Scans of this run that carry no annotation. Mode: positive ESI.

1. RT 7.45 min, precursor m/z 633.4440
|Peak m/z|rel_int|
|-----|-----|
|633.4493|1000|
|331.1581|223|
|189.1192|215|
|542.9063|202|
|378.3089|196|
|343.2112|193|
|631.4255|191|
|617.8173|185|
|599.4800|180|
|151.1152|177|
|401.2110|177|
|333.1628|174|
|423.2265|172|
|338.2098|166|
|437.0213|166|
|135.0848|163|
|162.1275|163|
|207.1351|163|
|307.1612|163|
|275.1913|161|
|427.3495|158|
|133.0871|155|

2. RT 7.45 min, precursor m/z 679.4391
|Peak m/z|rel_int|
|-----|-----|
|353.2646|1000|
|677.4439|398|
|349.2704|222|
|253.1549|214|
|677.4913|206|
|330.6735|198|
|349.2295|198|
|677.4095|198|
|347.2547|193|
|177.1571|190|
|109.1057|187|
|644.7528|182|
|164.1105|177|
|272.0836|171|
|353.3130|171|
|252.1928|168|
|363.2278|168|
|588.1637|168|
|325.2947|166|
|504.2703|163|
|505.3557|163|
|213.1464|160|

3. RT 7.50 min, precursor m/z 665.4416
|Peak m/z|rel_int|
|-----|-----|
|663.3986|1000|
|665.4464|859|
|663.4485|457|
|347.2115|440|
|351.2329|440|
|171.1106|397|
|171.0794|380|
|336.1802|375|
|442.4407|375|
|345.7683|353|
|477.4153|353|
|352.2265|342|
|349.1589|337|
|600.8486|337|
|219.1289|332|
|394.3440|332|
|151.1152|326|
|184.0738|326|
|297.2056|310|
|633.5754|304|
|461.3936|299|
|592.3851|299|

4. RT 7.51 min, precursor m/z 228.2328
|Peak m/z|rel_int|
|-----|-----|
|228.2341|1000|
|149.0622|312|
|84.0834|163|
|123.0801|160|
|88.0331|158|
|209.1543|149|
|92.8728|141|
|177.1254|95|
|118.9535|79|
|211.0937|60|
|145.8588|54|

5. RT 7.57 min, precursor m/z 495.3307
|Peak m/z|rel_int|
|-----|-----|
|495.3286|1000|
|272.2316|355|
|436.3572|340|
|493.3495|330|
|185.1058|325|
|99.0830|320|
|429.3283|320|
|177.1097|310|
|479.3964|310|
|152.0773|301|
|458.3740|301|
|493.3930|301|
|183.1447|296|
|289.2979|296|
|125.0998|291|
|261.1230|281|
|188.1120|276|
|285.1841|276|
|345.2772|266|
|381.3003|266|
|133.0845|261|
|195.0624|261|

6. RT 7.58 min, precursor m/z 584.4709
|Peak m/z|rel_int|
|-----|-----|
|295.1906|1000|
|567.4623|891|
|139.0730|876|
|551.4024|876|
|89.0563|835|
|195.1873|835|
|209.1055|835|
|527.3360|835|
|568.4355|835|
|177.1281|822|
|337.2675|808|
|569.4073|795|
|152.0650|781|
|245.1366|781|
|331.2054|767|
|413.3390|767|
|469.3206|767|
|584.4662|767|
|176.1031|753|
|259.1702|753|
|468.3762|740|
|582.3785|740|

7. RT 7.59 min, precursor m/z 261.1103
|Peak m/z|rel_int|
|-----|-----|
|261.1102|1000|
|179.2032|338|
|208.1378|329|
|227.1256|304|
|243.1269|295|
|159.0993|285|
|204.0738|266|
|209.1573|237|
|127.0708|213|
|225.1854|208|
|243.2354|203|
|207.1353|193|
|210.1590|188|
|225.1436|184|
|244.1261|174|
|105.0717|155|
|192.1331|150|

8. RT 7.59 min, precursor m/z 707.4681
|Peak m/z|rel_int|
|-----|-----|
|705.4551|1000|
|707.4648|894|
|192.1276|311|
|379.2455|246|
|121.1032|242|
|413.2744|239|
|467.9332|239|
|203.1802|235|
|411.3569|235|
|506.3397|235|
|219.2144|231|
|283.1197|231|
|175.1020|227|
|217.1237|227|
|479.3287|224|
|287.2692|220|
|405.2512|216|
|650.3129|216|
|245.1460|212|
|288.1459|212|
|384.4431|212|
|675.4498|212|

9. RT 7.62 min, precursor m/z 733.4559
|Peak m/z|rel_int|
|-----|-----|
|482.3847|1000|
|731.4587|945|
|177.1149|857|
|139.0824|758|
|447.3554|747|
|121.1010|725|
|641.4010|725|
|184.1064|714|
|375.3032|714|
|198.1200|703|
|208.1035|703|
|141.0942|692|
|549.3877|692|
|210.1388|681|
|458.2395|659|
|531.3289|659|
|285.2243|648|
|615.4105|648|
|427.3306|637|
|127.0753|626|
|205.0833|626|
|479.2625|615|

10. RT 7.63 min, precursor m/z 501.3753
|Peak m/z|rel_int|
|-----|-----|
|501.3737|1000|
|227.1286|277|
|424.9832|267|
|124.0480|238|
|137.1037|224|
|465.3694|221|
|143.1109|214|
|91.0542|201|
|95.0504|198|
|199.0978|195|
|183.1043|191|
|185.0821|191|
|299.2691|191|
|327.2089|188|
|177.0171|182|
|313.2764|182|
|482.3672|178|
|151.1545|172|
|287.1614|172|
|247.1796|168|
|97.1179|165|
|487.3574|165|

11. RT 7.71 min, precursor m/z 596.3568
|Peak m/z|rel_int|
|-----|-----|
|579.3290|1000|
|235.0007|852|
|262.9958|824|
|580.3347|815|
|505.2457|588|
|319.0540|481|
|263.9997|426|
|180.9926|366|
|199.0247|366|
|247.1732|366|
|188.9990|352|
|133.0859|333|
|201.1647|324|
|277.1537|324|
|469.3531|324|
|556.8257|301|
|317.1748|296|
|241.1131|292|
|301.1427|287|
|165.0899|282|
|189.1657|278|
|211.1081|278|

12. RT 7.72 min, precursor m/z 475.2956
|Peak m/z|rel_int|
|-----|-----|
|475.2913|1000|
|251.0469|801|
|363.1729|795|
|419.2372|681|
|199.0211|434|
|311.2723|410|
|195.1372|392|
|119.0858|385|
|202.1698|380|
|331.2016|367|
|148.0760|361|
|215.1771|361|
|330.1630|361|
|455.3804|361|
|132.8334|349|
|185.1597|337|
|199.1622|337|
|472.3511|337|
|198.0136|331|
|166.0594|325|
|169.1167|325|
|129.0482|319|

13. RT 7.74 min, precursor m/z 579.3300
|Peak m/z|rel_int|
|-----|-----|
|577.4037|1000|
|262.9971|856|
|180.9886|740|
|449.1903|596|
|216.9928|479|
|579.3329|456|
|523.2568|407|
|234.9977|339|
|237.0464|332|
|450.2002|332|
|244.9855|322|
|207.0093|319|
|349.1712|298|
|319.0603|284|
|505.2460|267|
|351.2907|257|
|493.2645|253|
|523.3148|253|
|263.0377|247|
|152.9943|243|
|337.2783|243|
|325.1478|233|

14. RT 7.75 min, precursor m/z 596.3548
|Peak m/z|rel_int|
|-----|-----|
|579.3250|1000|
|262.9944|829|
|180.9920|681|
|580.3303|595|
|234.9991|343|
|523.2761|311|
|219.0171|296|
|133.0879|284|
|177.0937|265|
|281.0028|253|
|563.5070|249|
|279.1696|241|
|163.1569|237|
|216.9940|237|
|321.2451|234|
|505.2441|234|
|594.4385|234|
|315.2906|230|
|152.9979|226|
|293.1072|222|
|119.0836|218|
|161.0031|218|

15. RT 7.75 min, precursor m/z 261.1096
|Peak m/z|rel_int|
|-----|-----|
|261.1092|1000|
|239.1631|688|
|151.1128|568|
|167.1062|560|
|137.0990|512|
|215.0080|440|
|123.0823|424|
|197.1222|424|
|124.0635|376|
|184.1062|360|
|168.1048|344|
|237.2117|336|
|215.0954|280|
|225.1584|264|
|259.1221|208|
|189.0646|160|

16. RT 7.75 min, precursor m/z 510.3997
|Peak m/z|rel_int|
|-----|-----|
|510.3997|1000|
|113.0579|319|
|465.3762|319|
|209.1284|293|
|201.1647|289|
|495.3817|289|
|213.9192|280|
|125.0241|276|
|165.0899|276|
|125.0930|271|
|109.1016|267|
|407.3226|267|
|283.1764|259|
|133.0810|250|
|473.3584|246|
|105.0717|233|
|193.1205|228|
|415.7755|228|
|95.0872|224|
|265.1699|224|
|467.3784|224|
|108.0617|207|

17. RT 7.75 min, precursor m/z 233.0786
|Peak m/z|rel_int|
|-----|-----|
|233.0784|1000|
|151.9399|625|
|167.1114|581|
|217.1119|581|
|169.0831|527|
|176.1215|509|
|149.1398|464|
|110.1006|384|
|152.1017|71|

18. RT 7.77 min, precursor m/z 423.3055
|Peak m/z|rel_int|
|-----|-----|
|423.3091|1000|
|171.1366|594|
|109.1036|547|
|161.1343|547|
|175.1098|500|
|317.3235|469|
|151.1495|453|
|170.9962|445|
|217.1910|438|
|386.3279|430|
|387.2271|430|
|353.8439|422|
|221.1523|414|
|253.1566|414|
|406.3081|414|
|247.1513|398|
|421.3356|391|
|175.1466|383|
|161.0990|375|
|409.2708|367|
|96.0901|352|
|255.1755|352|

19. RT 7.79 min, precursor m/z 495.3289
|Peak m/z|rel_int|
|-----|-----|
|495.3304|1000|
|493.3465|642|
|351.3167|253|
|492.3283|249|
|412.0020|232|
|133.0901|218|
|211.0936|211|
|235.1678|211|
|139.0776|203|
|179.0381|200|
|227.1764|197|
|461.3689|197|
|481.3369|197|
|137.1339|193|
|275.1319|193|
|283.1730|193|
|114.0910|189|
|310.2804|189|
|492.4038|186|
|187.1070|182|
|251.1583|182|
|447.3507|182|

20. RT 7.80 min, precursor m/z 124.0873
|Peak m/z|rel_int|
|-----|-----|
|124.0894|1000|
|124.0347|672|
|124.1609|208|
|124.2695|184|

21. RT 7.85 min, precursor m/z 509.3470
|Peak m/z|rel_int|
|-----|-----|
|509.3444|1000|
|313.2749|129|
|197.0823|124|
|505.8793|124|
|101.0657|118|
|99.0474|114|
|380.3266|114|
|506.8724|113|
|283.2570|109|
|491.3815|109|
|313.2443|104|
|507.3268|101|
|177.1256|99|
|95.0504|98|
|460.1566|96|
|299.2348|94|
|473.3502|94|
|245.0589|93|
|467.3531|93|
|507.3607|91|
|340.2057|89|
|150.1322|88|

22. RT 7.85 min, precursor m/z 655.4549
|Peak m/z|rel_int|
|-----|-----|
|655.4534|1000|
|175.1416|423|
|653.4113|298|
|217.1678|272|
|295.1771|254|
|438.2071|254|
|225.1199|246|
|249.1275|239|
|139.1552|235|
|323.1581|235|
|183.1259|213|
|229.1646|213|
|517.3544|213|
|133.0903|210|
|624.4223|210|
|223.1704|206|
|239.1725|206|
|428.3464|206|
|482.3543|202|
|635.4039|202|
|179.0729|198|
|471.3608|198|

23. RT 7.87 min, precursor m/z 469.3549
|Peak m/z|rel_int|
|-----|-----|
|451.3492|1000|
|121.1010|703|
|224.1425|667|
|185.1328|631|
|95.0833|622|
|119.0859|586|
|417.3338|513|
|391.3143|505|
|147.1148|495|
|356.2415|495|
|449.3927|495|
|179.1500|486|
|187.1561|486|
|111.0790|477|
|189.1670|477|
|233.1541|477|
|351.3133|477|
|467.3756|477|
|111.1167|468|
|251.1680|468|
|253.1568|468|
|271.1436|468|

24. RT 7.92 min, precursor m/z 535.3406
|Peak m/z|rel_int|
|-----|-----|
|533.3740|1000|
|533.3416|478|
|299.0592|388|
|343.3219|373|
|201.0971|368|
|176.1505|348|
|177.1175|348|
|263.1615|338|
|393.2151|338|
|381.2767|333|
|282.0335|328|
|247.2388|323|
|86.0688|318|
|499.3719|308|
|298.1660|303|
|349.2359|299|
|341.0272|293|
|93.0722|289|
|223.0613|289|
|247.1357|289|
|497.3500|289|
|335.2551|284|

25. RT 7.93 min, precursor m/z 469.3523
|Peak m/z|rel_int|
|-----|-----|
|469.3531|1000|
|157.0850|96|
|461.4279|73|
|329.2436|69|
|201.1450|65|
|97.0689|64|
|111.1293|64|
|266.0090|64|
|109.1016|61|
|328.8325|60|
|97.1033|58|
|467.3473|57|
|193.1180|56|
|213.1112|55|
|89.0563|54|
|240.1440|54|
|282.2538|52|
|359.2229|51|
|111.0868|50|
|139.0769|50|
|145.0987|50|
|205.1258|50|

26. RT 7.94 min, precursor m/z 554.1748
|Peak m/z|rel_int|
|-----|-----|
|225.0434|1000|
|371.0991|640|
|355.0661|608|
|223.0626|576|
|537.4424|525|
|299.0583|493|
|285.0166|403|
|372.1026|403|
|356.0687|374|
|538.4494|320|
|224.0689|263|
|193.1235|255|
|167.1079|248|
|535.4072|245|
|133.0821|234|
|185.1246|230|
|268.9781|230|
|178.1137|227|
|165.1563|219|
|300.0621|219|
|503.3959|212|
|299.3068|209|

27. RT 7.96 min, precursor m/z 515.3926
|Peak m/z|rel_int|
|-----|-----|
|515.3918|1000|
|481.3448|321|
|161.1369|163|
|246.1368|149|
|347.2043|147|
|481.3840|147|
|225.1198|142|
|249.2216|131|
|468.3763|131|
|187.1048|128|
|513.1621|128|
|125.0642|126|
|183.1016|122|
|499.2345|122|
|446.7711|119|
|483.3749|119|
|195.1012|115|
|497.3396|115|
|95.0834|112|
|245.1896|112|
|359.2722|112|
|357.3418|110|

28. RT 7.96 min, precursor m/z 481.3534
|Peak m/z|rel_int|
|-----|-----|
|481.3489|1000|
|207.1010|243|
|479.3593|240|
|145.0964|228|
|95.0911|186|
|157.1196|186|
|143.0728|180|
|192.0918|174|
|204.1846|171|
|465.3284|171|
|367.3087|165|
|241.1935|162|
|419.3465|162|
|211.0938|159|
|259.1767|159|
|478.3631|159|
|287.2018|153|
|335.2990|153|
|109.0622|150|
|199.1455|147|
|465.3697|147|
|445.3856|141|

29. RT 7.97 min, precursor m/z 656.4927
|Peak m/z|rel_int|
|-----|-----|
|227.1284|1000|
|654.4727|768|
|207.1439|750|
|517.3361|713|
|101.0957|704|
|297.1099|704|
|415.2373|694|
|653.4614|666|
|119.0512|602|
|392.3297|602|
|559.1177|592|
|113.0974|583|
|310.2794|583|
|135.0838|574|
|177.0912|574|
|409.3315|574|
|190.1159|565|
|311.1708|565|
|468.2774|565|
|311.2795|546|
|397.2037|546|
|140.0665|537|

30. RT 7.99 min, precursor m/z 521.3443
|Peak m/z|rel_int|
|-----|-----|
|521.3452|1000|
|245.1411|232|
|209.0772|226|
|519.3614|225|
|519.3281|145|
|265.1032|142|
|314.2755|127|
|313.2730|123|
|204.0199|115|
|177.0859|114|
|444.2159|109|
|483.3609|109|
|211.1036|108|
|458.2226|107|
|109.1017|104|
|98.0665|101|
|228.1425|101|
|104.0432|95|
|195.1418|93|
|159.1144|92|
|255.1567|90|
|287.2457|90|

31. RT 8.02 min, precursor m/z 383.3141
|Peak m/z|rel_int|
|-----|-----|
|383.3152|1000|
|189.0083|258|
|327.2255|237|
|381.3388|224|
|343.1930|214|
|338.3436|197|
|185.0137|194|
|359.1865|187|
|95.0503|171|
|97.1061|171|
|123.1176|171|
|381.2690|171|
|125.0597|167|
|239.2369|161|
|367.2628|161|
|143.0656|154|
|310.2491|154|
|341.1852|154|
|183.0477|151|
|173.9097|147|
|237.0465|147|
|321.0778|144|

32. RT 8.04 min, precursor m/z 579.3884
|Peak m/z|rel_int|
|-----|-----|
|579.3928|1000|
|577.4077|741|
|233.1115|425|
|337.1542|241|
|215.0197|229|
|125.0975|226|
|211.0937|218|
|521.3543|218|
|524.3817|211|
|239.0893|203|
|310.1510|203|
|328.1948|203|
|343.2261|203|
|504.7215|203|
|545.3179|203|
|179.1765|199|
|431.3713|195|
|401.2669|192|
|262.2580|184|
|544.3851|184|
|281.2028|180|
|309.2204|177|

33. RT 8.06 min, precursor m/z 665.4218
|Peak m/z|rel_int|
|-----|-----|
|665.4229|1000|
|243.1814|193|
|334.3096|172|
|460.3612|172|
|645.2988|164|
|179.1048|162|
|663.3981|162|
|663.4772|162|
|261.2258|159|
|125.0931|157|
|603.3222|155|
|479.3593|150|
|527.3224|147|
|411.3570|142|
|197.0805|140|
|245.1304|140|
|441.3963|138|
|309.2031|135|
|477.3181|135|
|492.3954|135|
|204.0767|133|
|241.1410|133|

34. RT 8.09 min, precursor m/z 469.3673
|Peak m/z|rel_int|
|-----|-----|
|161.1319|1000|
|449.2664|756|
|137.1387|644|
|121.0704|583|
|179.1075|574|
|139.0778|557|
|172.0795|548|
|199.0978|548|
|229.0051|548|
|455.3606|530|
|281.2797|504|
|257.2185|496|
|107.0844|478|
|330.6811|469|
|409.3315|469|
|189.1659|461|
|309.2836|461|
|165.1309|452|
|201.1254|443|
|217.1471|435|
|253.1569|435|
|466.5540|435|

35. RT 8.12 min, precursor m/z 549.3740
|Peak m/z|rel_int|
|-----|-----|
|549.3779|1000|
|279.2028|305|
|131.0910|228|
|106.9671|225|
|546.4000|199|
|513.3759|196|
|529.3920|196|
|163.9170|193|
|99.0473|184|
|195.0955|176|
|539.4980|176|
|167.0677|173|
|476.9767|167|
|530.2294|167|
|223.0959|164|
|533.3834|164|
|189.9787|156|
|531.3286|156|
|547.3662|156|
|149.1447|153|
|239.2337|153|
|135.1137|150|

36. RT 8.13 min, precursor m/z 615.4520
|Peak m/z|rel_int|
|-----|-----|
|427.3583|1000|
|317.1706|434|
|613.3972|257|
|140.0697|235|
|183.1119|219|
|426.3430|213|
|425.3383|203|
|195.1066|197|
|136.1184|171|
|599.4346|161|
|483.3629|157|
|429.3628|143|
|95.0523|141|
|153.0938|137|
|314.6837|135|
|135.0837|130|
|269.1840|130|
|117.0918|125|
|283.1797|125|
|155.0751|122|
|269.1470|122|
|333.1327|122|

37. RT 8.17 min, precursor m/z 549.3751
|Peak m/z|rel_int|
|-----|-----|
|549.3745|1000|
|547.3514|219|
|547.3912|150|
|381.2769|133|
|189.1230|127|
|221.1111|122|
|527.9915|122|
|151.1129|118|
|296.1478|116|
|180.1359|114|
|112.1186|110|
|508.3459|110|
|350.2262|108|
|231.2064|106|
|269.1701|106|
|187.1426|105|
|293.1687|103|
|137.0595|99|
|313.2785|99|
|244.8815|97|
|373.2226|97|
|263.2023|93|

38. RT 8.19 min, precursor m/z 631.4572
|Peak m/z|rel_int|
|-----|-----|
|425.3517|1000|
|373.2205|898|
|443.3418|833|
|426.3388|806|
|629.4460|741|
|175.0756|676|
|177.1197|676|
|121.0725|667|
|189.0974|657|
|187.1180|639|
|96.0550|621|
|207.1180|611|
|389.2719|611|
|125.0930|602|
|213.1668|574|
|576.4303|565|
|303.1989|556|
|305.1667|556|
|441.3250|556|
|79.0457|546|
|291.1637|546|
|313.3029|546|

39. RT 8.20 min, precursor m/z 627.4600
|Peak m/z|rel_int|
|-----|-----|
|627.4567|1000|
|625.4659|513|
|613.4603|482|
|159.1207|415|
|201.1647|415|
|379.3344|378|
|161.1368|363|
|624.5807|352|
|105.0717|347|
|194.0003|347|
|324.3311|342|
|433.3596|337|
|211.0244|332|
|422.3437|332|
|147.1183|321|
|165.1665|316|
|609.4703|316|
|440.3476|311|
|221.1110|306|
|300.2568|306|
|355.2851|301|
|426.6888|301|

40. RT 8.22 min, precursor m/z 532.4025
|Peak m/z|rel_int|
|-----|-----|
|455.3501|1000|
|203.1290|929|
|242.1482|912|
|241.1444|841|
|497.3845|761|
|95.0522|628|
|125.0619|593|
|515.3701|584|
|95.0842|575|
|215.1395|575|
|217.1909|575|
|245.1407|575|
|176.1504|566|
|213.0738|558|
|263.1697|558|
|159.0791|522|
|221.2084|522|
|395.3512|522|
|439.0183|522|
|530.3894|522|
|151.1127|504|
|151.1445|504|

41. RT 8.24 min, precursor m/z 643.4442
|Peak m/z|rel_int|
|-----|-----|
|213.1134|1000|
|387.1989|724|
|369.1916|528|
|227.1296|430|
|370.1896|427|
|626.4501|427|
|625.4399|383|
|175.0940|362|
|469.3497|362|
|313.2686|356|
|505.3511|314|
|95.0832|297|
|385.1863|276|
|157.0864|273|
|641.4716|249|
|151.1201|240|
|244.1631|234|
|437.3399|223|
|629.4638|220|
|369.2321|214|
|335.2440|208|
|453.3836|205|

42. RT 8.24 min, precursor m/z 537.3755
|Peak m/z|rel_int|
|-----|-----|
|537.3796|1000|
|535.3531|259|
|107.0884|166|
|535.4110|158|
|205.0916|154|
|168.1048|145|
|227.1614|137|
|277.1834|137|
|521.3858|137|
|222.8613|124|
|350.9106|124|
|157.0970|122|
|121.0987|120|
|181.0841|118|
|421.1432|116|
|133.0970|114|
|520.4058|112|
|305.2445|107|
|321.2807|101|
|515.5781|101|
|408.9651|99|
|535.4787|99|

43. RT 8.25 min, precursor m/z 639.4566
|Peak m/z|rel_int|
|-----|-----|
|227.1303|1000|
|151.0761|783|
|637.4454|708|
|155.1050|528|
|168.1125|441|
|639.4630|435|
|636.4445|428|
|157.0995|422|
|173.1345|422|
|470.3052|422|
|387.2009|410|
|347.2151|397|
|438.1358|391|
|209.0938|385|
|487.3613|379|
|494.3157|379|
|587.4503|373|
|171.0976|366|
|455.3250|360|
|147.0809|354|
|179.0673|354|
|242.1637|354|

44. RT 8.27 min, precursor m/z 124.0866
|Peak m/z|rel_int|
|-----|-----|
|124.0897|1000|
|79.0527|311|

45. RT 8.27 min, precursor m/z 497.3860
|Peak m/z|rel_int|
|-----|-----|
|165.0950|1000|
|183.0289|988|
|495.3625|976|
|455.3457|951|
|451.2191|939|
|249.1524|876|
|481.3618|790|
|257.1992|766|
|125.0575|729|
|479.3851|716|
|159.1168|691|
|99.0433|667|
|454.3344|667|
|483.3979|667|
|133.0856|654|
|301.2704|654|
|164.1080|642|
|480.3977|630|
|191.1034|617|
|245.2299|617|
|275.1914|617|
|453.3327|617|

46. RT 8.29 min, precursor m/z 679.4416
|Peak m/z|rel_int|
|-----|-----|
|677.4519|1000|
|679.4371|773|
|677.4071|646|
|648.4031|553|
|96.0473|513|
|267.1777|500|
|101.0577|447|
|125.0998|447|
|286.1651|440|
|175.1481|433|
|253.1220|413|
|337.0996|413|
|355.2891|407|
|105.0656|400|
|313.2714|387|
|368.2275|387|
|375.2146|387|
|223.1317|373|
|499.3011|373|
|554.4035|373|
|294.2521|367|
|645.3391|367|

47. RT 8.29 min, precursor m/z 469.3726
|Peak m/z|rel_int|
|-----|-----|
|469.3687|1000|
|201.1626|738|
|219.1408|536|
|451.3636|508|
|175.1464|497|
|391.3364|497|
|187.1497|481|
|225.0840|437|
|467.3400|437|
|410.3514|399|
|229.1946|394|
|189.1641|388|
|203.1826|383|
|106.0706|372|
|173.1382|372|
|114.0911|366|
|199.0137|361|
|207.1793|361|
|257.2089|355|
|234.1904|350|
|135.1230|344|
|149.1327|344|

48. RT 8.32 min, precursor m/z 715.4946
|Peak m/z|rel_int|
|-----|-----|
|441.2397|1000|
|313.2690|867|
|245.1378|720|
|227.1231|693|
|307.2696|626|
|125.0976|593|
|420.4749|560|
|95.0872|547|
|99.0790|513|
|152.1116|487|
|139.0739|480|
|111.0455|467|
|457.2498|467|
|539.3876|467|
|367.1183|447|
|651.4694|447|
|213.1158|440|
|271.1567|440|
|221.1466|433|
|233.1754|433|
|445.2474|433|
|196.0186|427|

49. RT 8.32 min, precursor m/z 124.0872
|Peak m/z|rel_int|
|-----|-----|
|124.0865|1000|
|118.9341|387|

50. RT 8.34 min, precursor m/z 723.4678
|Peak m/z|rel_int|
|-----|-----|
|723.4688|1000|
|721.4824|278|
|720.5167|251|
|226.1081|239|
|707.4955|235|
|720.4715|235|
|197.0777|232|
|129.0979|226|
|429.2271|226|
|273.1703|214|
|149.0986|211|
|720.9954|211|
|252.1646|196|
|227.1316|193|
|172.1368|190|
|247.1483|190|
|695.3964|190|
|220.1720|183|
|229.1344|183|
|397.3442|183|
|451.7008|183|
|265.1668|180|

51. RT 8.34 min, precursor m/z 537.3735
|Peak m/z|rel_int|
|-----|-----|
|537.3759|1000|
|153.0939|129|
|211.1284|127|
|177.1188|117|
|313.2643|117|
|261.2610|115|
|491.3724|113|
|451.3502|105|
|521.4124|105|
|125.1420|103|
|469.3620|103|
|380.3264|99|
|522.4308|97|
|133.0855|95|
|450.8436|95|
|283.1732|93|
|332.1177|93|
|109.0975|91|
|235.1039|87|
|534.3391|87|
|299.2966|86|
|534.3994|86|

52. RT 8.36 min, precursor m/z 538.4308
|Peak m/z|rel_int|
|-----|-----|
|538.4280|1000|
|493.4034|613|
|227.1303|592|
|535.4045|472|
|183.2118|451|
|177.1096|444|
|349.3373|416|
|89.0657|409|
|283.1777|409|
|105.0696|401|
|523.3807|401|
|528.3223|401|
|209.1198|394|
|279.1530|387|
|521.4587|387|
|536.4141|387|
|113.1354|380|
|526.4870|380|
|153.0569|373|
|245.1396|359|
|239.2461|352|
|227.0207|345|

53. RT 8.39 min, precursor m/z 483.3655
|Peak m/z|rel_int|
|-----|-----|
|209.1192|1000|
|227.1300|971|
|191.1087|956|
|167.1033|745|
|197.1165|737|
|339.3294|599|
|449.3754|555|
|210.1237|525|
|139.1127|496|
|438.3604|489|
|467.3780|489|
|107.0905|482|
|211.1253|482|
|464.3445|482|
|467.4941|482|
|97.1002|460|
|465.3625|460|
|109.0974|453|
|230.0076|445|
|81.0770|438|
|83.0507|438|
|155.1075|431|

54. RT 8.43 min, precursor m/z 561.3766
|Peak m/z|rel_int|
|-----|-----|
|561.3763|1000|
|263.1649|137|
|559.3931|134|
|319.2213|109|
|523.2493|103|
|109.1058|101|
|249.1199|100|
|305.1268|98|
|522.4038|92|
|306.0304|91|
|307.1164|88|
|518.2908|82|
|96.0882|80|
|308.8992|80|
|133.1064|79|
|125.0598|76|
|347.2897|76|
|425.2416|76|
|558.3849|76|
|206.1066|74|
|337.3042|74|
|525.3979|74|

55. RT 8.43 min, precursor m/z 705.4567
|Peak m/z|rel_int|
|-----|-----|
|705.4535|1000|
|703.4493|346|
|703.5061|255|
|375.2071|248|
|607.3625|213|
|361.2457|200|
|177.1256|173|
|422.8182|171|
|265.1087|168|
|667.4876|166|
|625.4958|161|
|218.2032|158|
|297.1271|158|
|376.2089|156|
|438.1447|156|
|639.3689|156|
|187.0018|153|
|537.4458|153|
|233.0814|151|
|377.2395|151|
|378.2824|151|
|248.1652|149|

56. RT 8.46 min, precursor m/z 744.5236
|Peak m/z|rel_int|
|-----|-----|
|744.5259|1000|
|741.4943|795|
|227.1284|584|
|453.2302|565|
|131.0977|541|
|707.5154|509|
|125.1019|503|
|742.5083|497|
|471.2681|491|
|691.4760|472|
|453.2747|460|
|484.3701|460|
|483.3698|447|
|163.1111|441|
|417.2359|441|
|121.1009|435|
|173.0952|428|
|283.1548|428|
|453.2401|428|
|137.0966|422|
|361.1960|416|
|521.3829|410|

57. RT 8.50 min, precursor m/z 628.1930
|Peak m/z|rel_int|
|-----|-----|
|223.0643|1000|
|371.1004|985|
|355.0715|871|
|372.1063|801|
|299.0606|761|
|439.3884|632|
|281.0495|627|
|297.0804|458|
|303.1469|453|
|239.2399|423|
|495.3994|423|
|445.1191|413|
|250.9694|408|
|277.1802|398|
|203.1790|393|
|287.0164|388|
|159.0366|363|
|161.1434|358|
|577.4374|353|
|140.1111|348|
|446.1165|348|
|317.0828|343|

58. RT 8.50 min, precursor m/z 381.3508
|Peak m/z|rel_int|
|-----|-----|
|381.3500|1000|
|379.3227|745|
|247.1419|713|
|119.0901|691|
|327.1907|691|
|137.1316|617|
|146.1062|606|
|145.1070|596|
|325.2805|585|
|131.0864|575|
|157.0996|575|
|170.1109|575|
|93.0664|564|
|130.1617|564|
|268.0165|564|
|127.0730|542|
|133.1011|542|
|123.1176|532|
|135.1114|521|
|199.1398|511|
|97.1002|500|
|195.0955|468|

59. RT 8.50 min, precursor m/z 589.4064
|Peak m/z|rel_int|
|-----|-----|
|589.4038|1000|
|587.3918|454|
|333.1620|438|
|334.1687|266|
|133.0328|227|
|157.1070|224|
|121.1031|191|
|215.0167|188|
|279.1553|180|
|586.3959|169|
|104.9943|166|
|247.2295|163|
|155.0729|158|
|243.1392|155|
|149.0597|152|
|230.2068|150|
|269.1732|150|
|293.2264|150|
|173.0967|147|
|221.2263|147|
|551.4675|147|
|219.2039|144|

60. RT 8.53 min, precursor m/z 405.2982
|Peak m/z|rel_int|
|-----|-----|
|405.2955|1000|
|177.1703|289|
|180.0956|246|
|361.3245|246|
|348.1232|213|
|161.0989|208|
|299.0178|199|
|345.2028|180|
|403.3560|147|
|198.9938|81|
|128.9894|62|

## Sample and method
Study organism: Homo sapiens
Mass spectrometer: maXis
Preparation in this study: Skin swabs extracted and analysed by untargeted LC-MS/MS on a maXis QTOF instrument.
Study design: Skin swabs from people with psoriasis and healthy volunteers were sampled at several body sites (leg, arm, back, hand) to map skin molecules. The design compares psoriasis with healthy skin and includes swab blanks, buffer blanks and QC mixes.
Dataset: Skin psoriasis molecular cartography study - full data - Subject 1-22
